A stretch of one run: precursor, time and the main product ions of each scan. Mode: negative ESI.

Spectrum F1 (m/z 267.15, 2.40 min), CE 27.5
ProductMz Int.
96.77 1.00
187.19 0.44
188.18 0.07
205.99 0.03
222.05 0.03
222.97 0.04
235.81 0.03
248.30 0.03
249.14 0.08
249.94 0.03

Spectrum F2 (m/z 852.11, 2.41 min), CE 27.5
ProductMz Int.
254.09 0.04
272.09 0.32
272.84 0.03
306.11 0.02
481.36 0.04
497.15 0.04
499.19 1.00
500.26 0.13
579.13 0.23
580.18 0.04
690.13 0.07
723.25 0.05
790.63 0.02
804.08 0.02
815.14 0.03
821.76 0.02
833.11 0.05
834.21 0.14
835.35 0.04

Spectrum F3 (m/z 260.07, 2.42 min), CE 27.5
ProductMz Int.
130.93 1.00

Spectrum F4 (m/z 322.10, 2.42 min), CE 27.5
ProductMz Int.
159.95 1.00
161.10 0.10
277.97 0.03

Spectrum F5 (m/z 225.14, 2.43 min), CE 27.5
ProductMz Int.
81.08 0.04
83.01 0.25
143.11 0.06
180.96 0.05
192.03 1.00
193.10 0.19
207.26 0.12

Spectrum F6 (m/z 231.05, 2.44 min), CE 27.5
ProductMz Int.
74.01 0.75
155.95 1.00
186.98 0.06
188.06 0.08
212.78 0.03

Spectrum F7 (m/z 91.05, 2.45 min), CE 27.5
ProductMz Int.
58.99 0.05
71.02 0.09
89.05 0.05
90.88 1.00

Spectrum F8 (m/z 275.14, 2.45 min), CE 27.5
ProductMz Int.
108.97 0.09
126.97 1.00
127.97 0.05
146.90 0.11
230.09 0.14
231.05 0.20
232.06 0.04
256.08 0.03

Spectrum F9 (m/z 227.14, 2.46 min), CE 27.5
ProductMz Int.
73.96 0.88
81.06 0.04
81.69 0.02
83.00 0.23
83.99 0.19
97.92 1.00
99.12 0.03
99.96 0.05
114.04 0.02
114.83 0.04
115.98 0.45
124.74 0.03
126.00 0.06
132.74 0.02
141.96 0.62
143.02 0.12
144.06 0.05
152.12 0.03
165.00 0.05
181.82 0.05
183.04 0.21
192.25 0.04
194.21 0.04
194.93 0.09
198.95 0.03
208.14 0.32
209.07 0.22
227.13 0.07

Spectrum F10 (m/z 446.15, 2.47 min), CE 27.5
ProductMz Int.
334.16 0.07
364.07 0.15
366.12 1.00
367.13 0.18

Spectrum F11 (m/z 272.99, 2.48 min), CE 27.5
ProductMz Int.
229.07 1.00

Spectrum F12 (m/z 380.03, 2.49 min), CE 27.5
ProductMz Int.
363.03 1.00
364.16 0.04

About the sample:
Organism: Rattus norvegicus
Acquired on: Thermo Q Exactive Orbitrap
Study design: Study of cerebral metabolite pools in rat brain after acute cocaine injection and after withdrawal following repeated cocaine, compared with controls.
Sample: method: negative mode, reversed phase C18-PFP; material: brain tissue; chromatography: Reversed phase; ACE Excel 2 C18-PFP (100 x 2.1mm, 2um)
Data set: Cocaine administration and withdrawal
